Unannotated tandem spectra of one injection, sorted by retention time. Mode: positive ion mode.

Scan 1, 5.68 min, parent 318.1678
strong (>30%): 121.105 137.063 180.105
medium (5-30%): 79.060 81.076 83.091 93.075 95.091 97.106 105.075 107.091 109.105 119.090 133.105 135.122 147.122 149.137 151.116 224.064 240.059 242.073 249.187

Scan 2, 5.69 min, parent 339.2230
strong (>30%): 180.106 228.052
medium (5-30%): 124.079 138.096 181.107 196.067 206.051 222.046 224.063 229.053 240.058 242.073 258.066 282.031 331.133
weak (<5%): 120.083 131.093 204.038 222.012 243.080 329.122 337.232

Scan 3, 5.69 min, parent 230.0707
strong (>30%): 169.056 202.035
medium (5-30%): 115.059 130.033 156.084 158.064 170.062 174.040 184.080 197.086 202.073 203.041 215.042
weak (<5%): 128.066 140.054 147.031 154.069 182.065 184.025 186.041 196.078 204.033

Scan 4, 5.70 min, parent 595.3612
strong (>30%): 180.105 303.173
medium (5-30%): 162.059 181.109 190.053 208.064 304.176
weak (<5%): 124.080 126.095 146.063 305.187 343.167 344.173 345.182 468.250 470.265 471.271 593.333

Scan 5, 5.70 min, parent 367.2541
strong (>30%): 365.233 365.266
medium (5-30%): 91.062 93.074 109.107 119.092 133.103 143.092 151.081 215.039 332.297 348.294 349.297 365.316

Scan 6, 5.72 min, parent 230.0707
strong (>30%): 158.064 169.056 202.036
medium (5-30%): 115.059 130.033 156.084 159.028 170.061 174.040 184.080 196.079 197.088 202.072 203.038 215.042
weak (<5%): 128.066 130.069 140.054 143.052 154.072 159.068 168.083

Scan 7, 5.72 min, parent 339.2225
strong (>30%): 180.105 228.051 242.073
medium (5-30%): 93.076 107.090 119.088 121.105 124.079 133.105 135.120 159.122 181.107 206.054 222.049 224.059 229.057 240.055 258.068 264.026 282.029 337.243
weak (<5%): 151.081

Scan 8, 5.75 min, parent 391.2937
strong (>30%): 133.105 147.122 159.121 161.136 355.266 356.271
medium (5-30%): 95.091 105.074 107.090 119.090 135.122 145.105 157.105 173.136 185.137 199.151 201.168 213.168 215.182 337.256 353.251 373.274

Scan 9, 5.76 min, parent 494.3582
strong (>30%): 85.033 123.048 333.245
medium (5-30%): 124.053 144.107 149.068 149.100 163.080 165.096 189.131 305.250 306.252 334.248 413.243 431.247 435.277 449.259 467.271
weak (<5%): 111.048 123.119 315.235 436.278

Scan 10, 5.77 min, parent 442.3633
strong (>30%): 85.034 149.100
medium (5-30%): 93.076 95.091 97.107 107.090 109.106 119.091 133.106 135.120 144.106 145.107 147.121 149.136 150.103 159.122 173.136 175.153 189.131 263.240 335.191 369.279

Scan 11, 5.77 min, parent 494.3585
strong (>30%): 85.034 123.048 333.245
medium (5-30%): 124.051 137.065 144.106 149.100 163.080 165.095 189.131 305.250 333.177 334.248 431.250 435.275 436.280 449.261 467.273
weak (<5%): 121.105 133.106 357.246 413.264

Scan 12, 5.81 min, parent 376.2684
strong (>30%): 209.132 275.177 292.205 293.191 302.189
medium (5-30%): 105.074 107.091 109.106 121.104 125.075 133.106 135.121 147.120 208.149 211.078 218.132 253.090 285.114 294.193 303.194 357.282 358.251

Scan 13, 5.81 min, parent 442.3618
strong (>30%): 85.035 145.106 149.100 189.131
medium (5-30%): 81.075 107.092 109.107 119.089 121.105 133.105 134.031 135.122 144.108 149.135 151.082 159.120 161.139 173.136 175.116 215.147 269.192 353.202

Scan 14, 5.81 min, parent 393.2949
strong (>30%): 376.262
medium (5-30%): 292.205 293.190 302.188 377.264
weak (<5%): 135.121 159.121 209.131 275.179 294.191 303.192 353.202 355.266 358.251 378.268

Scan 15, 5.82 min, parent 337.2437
strong (>30%): 283.064 335.221
medium (5-30%): 95.091 105.078 107.089 119.091 124.117 135.120 136.055 147.122 149.098 151.080 159.123 180.105 187.116 213.172 228.050 242.076 264.025 282.031 284.073 285.082

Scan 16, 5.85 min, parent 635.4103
strong (>30%): 563.377
medium (5-30%): 564.379
weak (<5%): 131.074 505.337 565.381

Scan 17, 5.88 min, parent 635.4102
strong (>30%): 563.377 564.380
weak (<5%): 565.384

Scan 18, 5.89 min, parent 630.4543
strong (>30%): 131.074 563.376
medium (5-30%): 103.079 117.095 132.078 175.135 189.116
weak (<5%): 99.086 133.076 202.087 216.101 233.180 247.158 305.198 327.168 339.168 357.274 419.107 564.387 627.352 627.398 628.336

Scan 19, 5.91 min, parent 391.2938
strong (>30%): 145.105 309.260 355.265
medium (5-30%): 107.089 109.106 119.090 121.105 133.104 147.121 149.137 159.120 161.136 199.152 201.167 213.167 215.182 227.182 310.264 319.243 337.254 356.267 376.260

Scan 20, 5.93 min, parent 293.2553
strong (>30%): 81.075 95.090 109.107
medium (5-30%): 67.060 79.058 91.059 93.075 105.076 107.091 121.105 123.122 131.089 133.105 135.085 135.122 145.105 147.121 149.100 149.135 151.113 159.120 163.152

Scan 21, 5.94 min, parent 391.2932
strong (>30%): 145.105 309.261 355.266 376.262
medium (5-30%): 107.090 109.106 133.105 147.120 149.138 159.120 161.136 175.115 187.152 199.150 201.167 213.167 215.183 245.156 310.263 319.244 337.255 356.268

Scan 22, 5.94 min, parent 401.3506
strong (>30%): 95.091 109.106 121.106 133.105 135.121 147.121 149.136 161.136 175.152 201.166 203.183 215.183 365.322 383.334 399.247
medium (5-30%): 107.090 127.117 159.121 187.151 189.166 229.199 384.335

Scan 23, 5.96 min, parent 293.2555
strong (>30%): 67.060 81.075 95.090 109.106
medium (5-30%): 79.059 91.058 93.075 105.050 105.074 107.090 119.090 121.104 123.120 131.089 133.103 135.120 145.105 147.123 149.136 151.115 159.121 173.138

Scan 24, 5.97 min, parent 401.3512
strong (>30%): 109.106 121.105 135.121 147.121 149.136 161.135 175.152 189.166 201.167 215.182 365.319 383.332 399.246
medium (5-30%): 107.090 127.116 133.105 159.119 163.152 187.151 203.182 297.259 384.336

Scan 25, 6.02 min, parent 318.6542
strong (>30%): 264.020 282.031
medium (5-30%): 105.075 133.105 145.105 147.121 159.121 161.136 192.035 199.152 202.021 210.048 213.168 220.031 222.011 228.058 238.042 246.011 254.036 256.051 283.030 300.041

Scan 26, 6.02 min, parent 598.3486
strong (>30%): 162.059 190.054 208.064 355.265
medium (5-30%): 146.063 163.062 191.056 209.068 245.155 356.268
weak (<5%): 107.090 147.120 159.120 180.106 192.062 209.135 213.167 227.149 319.243 337.255 357.271 462.269

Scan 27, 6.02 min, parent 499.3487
strong (>30%): 367.218 368.220 377.202 497.323
medium (5-30%): 107.091 161.135 165.095 176.111 291.235 293.213 317.187 335.191 336.192 337.198 349.209 353.200 354.203 385.230 386.234 413.264 479.318 481.331

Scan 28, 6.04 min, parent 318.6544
strong (>30%): 264.021 282.032
medium (5-30%): 95.090 105.073 107.090 119.090 145.104 147.121 159.120 174.027 192.038 202.021 210.047 220.031 228.056 238.040 239.183 246.011 254.037 256.052 283.033 300.041

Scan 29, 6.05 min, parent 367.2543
strong (>30%): 159.121 161.134 197.988 215.999 264.020 282.031 349.240 355.266 365.234
medium (5-30%): 85.032 95.091 105.074 123.049 145.106 147.119 179.981 246.012 256.053 268.268 283.034 300.041 356.266

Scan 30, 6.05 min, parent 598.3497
strong (>30%): 162.059 190.053 208.064 355.265
medium (5-30%): 146.064 163.063 191.057 209.066 356.269
weak (<5%): 147.120 159.119 161.138 199.151 213.167 227.147 245.157 247.171 273.189 319.246 337.256 357.275 373.277

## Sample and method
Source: Mus musculus
Instrument: impact
Preparation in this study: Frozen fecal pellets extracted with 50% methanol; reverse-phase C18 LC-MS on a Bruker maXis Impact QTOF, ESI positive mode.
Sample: method: LC-MS C18 positive ESI, maXis Impact; infection phase: post; time: day 64 post-infection; health: Chagas disease (infected); material: feces; treatment: Trypanosoma cruzi infection (CL+Luc); latitude and longitude as deposited: 32.84 N, 117.26 W; extract: 50% methanol
Accession: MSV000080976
